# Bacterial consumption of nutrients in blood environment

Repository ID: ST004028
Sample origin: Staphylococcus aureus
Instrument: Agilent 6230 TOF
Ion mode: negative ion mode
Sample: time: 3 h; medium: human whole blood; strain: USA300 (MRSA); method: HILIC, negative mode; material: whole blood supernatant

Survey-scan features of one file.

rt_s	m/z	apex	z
706	277.185	1.6e4	-
706	375.140	1.3e4	-
706	160.955	1.2e4	-
706	921.673	1.2e4	1
706	229.058	1.1e4	-
706	435.143	9.5e3	-
706	435.026	8.3e3	-
706	152.993	7.4e3	-
706	569.000	7.4e3	-
706	146.100	6.7e3	-
706	209.971	6.5e3	-
706	629.113	6.2e3	-
707	327.170	1.4e4	-
707	187.088	1.3e4	-
707	475.236	1.1e4	-
707	476.998	6.3e3	-
708	325.054	2.0e4	-
708	219.107	1.2e4	-
708	111.869	1.2e4	-
708	409.177	1.0e4	-
708	443.133	1.0e4	-
708	545.155	7.5e3	-
708	613.140	6.6e3	-
708	453.161	6.4e3	-
708	511.122	6.2e3	-
709	341.191	3.6e4	1
709	377.066	3.4e4	1
709	231.071	3.2e4	-
709	369.196	2.0e4	-
709	393.040	1.8e4	-
709	299.050	1.8e4	-
709	258.080	1.6e4	-
709	401.094	1.5e4	-
709	437.183	1.5e4	-
709	461.027	1.4e4	-
709	347.214	1.4e4	-
709	367.038	1.2e4	-
709	319.207	1.1e4	-
709	505.173	1.0e4	-
709	393.216	1.0e4	-
709	383.192	9.6e3	-
709	567.333	8.7e3	-
709	477.166	8.4e3	-
709	250.130	8.0e3	-
709	521.326	7.8e3	-
709	557.301	7.5e3	-
709	521.144	7.3e3	-
709	427.156	6.6e3	-
710	209.079	2.8e4	-
710	257.062	1.4e4	-
710	236.095	1.1e4	-
710	310.081	7.3e3	-
710	451.000	7.2e3	-
710	589.132	6.8e3	-
711	218.961	3.5e4	-
711	219.006	1.5e4	-
711	383.013	7.9e3	-
711	303.068	6.3e3	-
711	197.022	6.2e3	-
711	192.968	6.1e3	-
712	176.947	9.0e3	-
712	255.961	8.4e3	-
713	186.973	3.0e4	-
713	220.957	2.4e4	-
713	318.116	2.2e4	-
713	349.060	2.0e4	-
713	159.064	1.9e4	-
713	243.083	1.6e4	-
713	301.070	1.1e4	-
713	168.076	7.6e3	-
714	145.044	3.3e4	-
714	417.047	2.2e4	-
714	449.159	1.9e4	1
714	256.955	1.4e4	-
714	433.021	1.2e4	-
714	156.962	1.2e4	-
714	485.033	1.1e4	-
714	481.270	1.1e4	-
714	229.056	1.0e4	-
714	178.946	9.7e3	-
714	568.995	8.8e3	-
714	585.134	7.0e3	-
714	490.981	7.0e3	-
714	605.431	6.8e3	-
714	649.357	6.2e3	-
715	286.952	2.1e4	-
715	213.955	2.0e4	-
715	283.006	1.9e4	-
715	501.008	1.1e4	-
715	290.946	1.1e4	-
715	295.045	1.0e4	-
715	553.022	6.8e3	-
715	334.930	6.6e3	-
715	558.968	6.4e3	-
715	205.965	6.3e3	-
715	243.028	6.2e3	-
716	215.020	3.0e4	-
716	89.024	2.3e4	-
716	339.215	1.5e4	-
716	251.097	7.4e3	-
717	237.087	2.9e4	-
717	255.107	2.2e4	-
717	124.990	1.7e4	-
717	275.051	1.1e4	-
717	411.031	9.7e3	-
717	479.017	8.1e3	-
717	259.077	8.1e3	-
717	92.927	7.7e3	-
717	203.968	7.5e3	-
717	177.064	7.1e3	-
718	216.935	3.1e4	-
718	222.955	1.4e4	-
718	226.046	1.1e4	-
718	517.255	1.0e4	1
718	343.039	9.9e3	-
718	327.065	8.6e3	-
718	248.040	7.9e3	-
718	152.989	7.0e3	-
719	325.183	3.6e4	1
719	297.151	1.7e4	1
719	157.008	1.2e4	-
719	293.049	9.3e3	-
719	279.070	8.7e3	-
719	192.974	7.8e3	-
720	134.947	2.2e4	-
720	300.921	9.9e3	-
720	240.095	8.5e3	-
720	394.893	8.2e3	-
721	103.976	2.8e4	-
721	153.973	2.3e4	-
721	326.907	8.4e3	-
721	514.892	7.1e3	-
721	162.951	6.4e3	-
721	1053.870	6.3e3	-
722	119.946	3.7e4	-
722	983.993	3.0e4	1
722	121.943	1.4e4	-
722	63.986	7.7e3	-
722	334.921	7.0e3	-
723	172.940	2.4e4	-
723	148.952	1.7e4	-
723	495.302	1.5e4	1
723	339.202	1.1e4	-
723	330.922	9.8e3	-
723	508.872	8.1e3	-
723	324.928	6.8e3	-
723	398.909	6.5e3	-
724	294.949	1.2e4	-
724	424.906	9.6e3	-
724	150.947	8.0e3	-
724	522.321	6.4e3	-
724	456.863	6.2e3	-
725	258.924	1.6e4	-
725	308.929	8.8e3	-
725	144.922	8.6e3	-
726	164.835	3.5e4	-
726	284.931	1.9e4	-
726	128.877	1.5e4	-
726	169.873	1.5e4	-
726	215.013	1.2e4	-
726	189.931	9.7e3	-
726	187.861	9.0e3	-
726	340.940	7.2e3	-
726	189.857	7.0e3	-
727	126.880	2.3e4	-
727	179.902	9.8e3	-
727	658.820	7.0e3	-
727	238.859	6.3e3	-
728	272.957	3.1e4	-
729	356.920	2.1e4	-
729	403.916	7.2e3	-
729	358.920	7.0e3	-
730	306.923	1.0e4	-
730	191.943	8.7e3	-
731	518.839	7.7e3	-
731	195.854	7.5e3	-
731	197.851	7.4e3	-
731	470.899	7.1e3	-
731	436.870	6.5e3	-
732	486.878	2.0e4	1
732	248.851	1.5e4	-
732	262.933	1.3e4	-
732	419.895	1.1e4	-
732	424.888	7.4e3	-
733	160.975	2.4e4	-
733	308.919	9.6e3	-
734	402.913	1.7e4	-
734	590.836	1.1e4	-
735	522.851	1.2e4	-
735	1037.984	7.5e3	-
735	175.827	7.4e3	-
735	506.863	6.7e3	-
736	476.859	1.2e4	-
736	278.909	1.1e4	-
736	460.879	9.2e3	-
736	294.943	7.4e3	-
736	63.982	6.6e3	-
736	488.876	6.5e3	-
736	658.821	6.4e3	-
736	746.790	6.4e3	-
